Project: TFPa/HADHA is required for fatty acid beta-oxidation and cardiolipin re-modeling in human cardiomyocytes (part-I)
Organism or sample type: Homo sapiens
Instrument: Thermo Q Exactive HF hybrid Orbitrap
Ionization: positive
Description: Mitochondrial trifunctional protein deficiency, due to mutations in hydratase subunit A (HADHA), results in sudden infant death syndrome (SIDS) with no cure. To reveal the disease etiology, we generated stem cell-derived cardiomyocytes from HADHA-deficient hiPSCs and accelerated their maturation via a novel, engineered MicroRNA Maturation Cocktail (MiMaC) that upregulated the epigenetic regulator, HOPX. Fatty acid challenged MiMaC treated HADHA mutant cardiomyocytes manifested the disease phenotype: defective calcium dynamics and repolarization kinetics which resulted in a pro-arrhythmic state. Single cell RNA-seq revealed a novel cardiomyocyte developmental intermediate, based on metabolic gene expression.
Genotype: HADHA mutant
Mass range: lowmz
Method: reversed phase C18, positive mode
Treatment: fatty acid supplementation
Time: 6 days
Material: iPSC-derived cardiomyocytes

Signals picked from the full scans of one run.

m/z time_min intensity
942.8484 10.02 6.0e5
690.6188 10.02 4.7e5
198.1766 10.02 2.5e5
695.5742 10.03 3.5e5
190.0499 10.03 1.6e5
370.3551 10.04 1.8e5
214.0991 10.04 7.7e5
901.7258 10.04 3.6e5
217.9668 10.04 1.8e5
537.3944 10.04 1.7e5
206.0893 10.06 1.7e6
352.2482 10.06 1.2e6
226.9512 10.06 5.3e5
265.1436 10.06 3.7e5
716.6345 10.06 3.3e5
368.2702 10.06 2.4e5
218.9198 10.06 2.4e5
279.1735 10.06 2.2e5
196.1590 10.06 1.9e5
130.1667 10.06 1.7e5
979.7720 10.07 6.9e5
210.0841 10.07 2.5e5
1018.8791 10.07 2.0e5
808.7378 10.07 2.0e5
1032.8945 10.07 1.6e5
974.8169 10.07 1.5e6
953.7566 10.07 1.2e6
927.7414 10.07 1.2e6
1000.8325 10.07 5.5e5
1005.7880 10.07 3.0e5
992.8633 10.07 2.5e5
206.8939 10.07 1.8e5
239.2247 10.07 1.7e5
216.9227 10.09 6.0e5
149.0162 10.09 2.9e5
214.9529 10.10 2.2e5
213.2318 10.10 2.1e5
821.7422 10.12 4.6e5
682.6710 10.12 3.2e5
825.6939 10.12 3.0e5
213.1909 10.12 2.8e5
834.7548 10.12 2.3e5
853.7164 10.12 2.2e5
130.1532 10.12 2.2e5
917.8354 10.12 2.0e5
135.0838 10.13 5.9e5
853.8482 10.14 3.8e5
860.7699 10.15 2.1e5
210.3127 10.15 2.0e5
214.1017 10.15 9.5e5
214.0705 10.15 2.5e5
214.1127 10.15 1.6e5
450.3580 10.16 1.8e5
121.0284 10.17 3.4e5
153.1386 10.17 2.4e5
130.1533 10.17 2.2e5
429.2403 10.17 2.1e5
214.1479 10.17 1.6e5
139.1230 10.18 5.5e5
198.1767 10.18 3.0e5
214.1087 10.19 2.4e5
214.9516 10.19 1.9e5
957.8663 10.22 2.8e5
432.2382 10.22 2.1e5
955.8514 10.22 1.9e5
214.0304 10.22 1.7e5
967.8513 10.22 1.6e5
919.7150 10.24 4.3e5
994.8798 10.25 1.8e6
968.8639 10.25 1.4e6
369.3515 10.25 1.1e6
1008.8954 10.25 1.1e6
982.8791 10.25 8.8e5
1034.9109 10.25 4.7e5
231.1960 10.25 2.9e5
966.8434 10.25 2.7e5
971.7444 10.25 2.3e5
902.7999 10.25 2.2e5
224.6924 10.25 2.1e5
940.8279 10.25 1.7e5
1020.8954 10.25 7.2e5
945.7303 10.25 5.7e5
980.8631 10.25 4.2e5
987.7145 10.25 2.4e5
231.4472 10.25 2.0e5
130.1532 10.25 2.0e5
1006.8797 10.25 1.9e5
231.2032 10.25 1.8e5
961.6996 10.26 1.6e5
798.7453 10.27 5.3e5
666.6183 10.28 4.2e5
124.0870 10.28 3.2e5
214.9536 10.28 2.2e5
196.1592 10.28 1.8e5
801.6945 10.29 8.7e5
866.8170 10.29 4.0e5
549.4884 10.29 1.8e5
864.8006 10.30 2.5e5
880.8306 10.30 2.4e5
885.6680 10.30 1.9e5
205.6850 10.30 1.9e5
892.8329 10.31 1.8e6
981.7875 10.31 4.4e5
906.8470 10.31 1.1e6
852.7862 10.31 3.7e5
843.6837 10.31 3.1e5
879.8190 10.31 2.3e5
697.6910 10.31 1.6e5
663.4536 10.33 2.5e5
932.8634 10.33 1.8e6
869.6993 10.33 7.0e5
905.8349 10.33 3.5e5
696.6865 10.33 3.3e5
890.8147 10.33 3.0e5
911.6833 10.33 2.9e5
212.1951 10.33 2.9e5
212.4397 10.33 2.7e5
214.1015 10.34 1.0e6
304.2103 10.34 3.0e5
135.0838 10.36 5.8e5
214.0706 10.36 2.8e5
214.0316 10.36 2.0e5
958.8791 10.36 2.4e6
930.8464 10.36 8.2e5
218.6924 10.36 7.8e5
895.7149 10.36 7.1e5
916.8327 10.36 5.7e5
212.1886 10.36 4.8e5
218.6992 10.36 4.7e5
218.9433 10.36 4.6e5
937.6997 10.36 4.1e5
886.7850 10.36 3.9e5
938.8158 10.36 3.7e5
939.7036 10.36 3.3e5
218.9499 10.36 2.9e5
368.2700 10.36 2.9e5
913.8042 10.36 2.5e5
575.5041 10.36 2.3e5
692.6345 10.36 2.3e5
577.5196 10.36 2.2e5
904.8251 10.37 7.0e5
214.0739 10.38 5.8e5
214.1053 10.38 4.9e5
160.0228 10.38 4.8e5
915.8139 10.38 1.9e5
912.8005 10.39 3.9e5
938.7024 10.39 3.0e5
225.2031 10.39 3.0e5
304.2134 10.39 3.0e5
1002.8485 10.40 1.8e6
984.8950 10.40 1.4e6
225.1961 10.40 4.7e5
963.7147 10.40 3.5e5
853.8485 10.40 2.8e5
225.4470 10.40 2.7e5
601.5184 10.40 1.9e5
187.1262 10.40 1.8e5
225.4537 10.40 1.7e5
233.1121 10.41 4.5e5
982.7920 10.41 4.1e5
979.8421 10.41 3.7e5
957.8671 10.41 3.0e5
942.8443 10.41 2.9e5
214.0706 10.41 2.3e5
887.7892 10.41 1.7e5
1007.8031 10.41 3.1e5
923.7345 10.41 1.9e5
981.7869 10.43 6.9e5
304.2065 10.44 2.4e5
718.6497 10.44 1.9e5
142.0040 10.44 2.3e5
149.0160 10.44 1.9e5
214.1017 10.45 9.6e5
131.1562 10.45 2.0e5
210.3125 10.45 1.7e5
217.9683 10.46 1.9e5
369.3514 10.46 8.3e5
772.6815 10.46 3.1e5
1028.8621 10.46 2.3e5
210.0841 10.47 2.2e5
269.2262 10.48 3.9e5
464.3733 10.48 3.3e5
371.2404 10.49 1.8e5
323.1964 10.49 5.1e5
279.1410 10.49 4.2e5
317.1149 10.49 3.0e5
841.7252 10.49 2.7e5
353.2516 10.49 2.6e5
435.3218 10.49 2.4e5
338.3417 10.49 2.2e5
836.7702 10.50 9.1e5
167.0338 10.50 6.7e5
226.9512 10.50 4.0e5
279.1450 10.50 3.8e5
325.2204 10.50 2.9e5
810.7547 10.50 2.7e5
194.1175 10.50 2.2e5
1029.8653 10.50 2.1e5
132.1657 10.50 1.9e5
413.2660 10.51 1.5e6
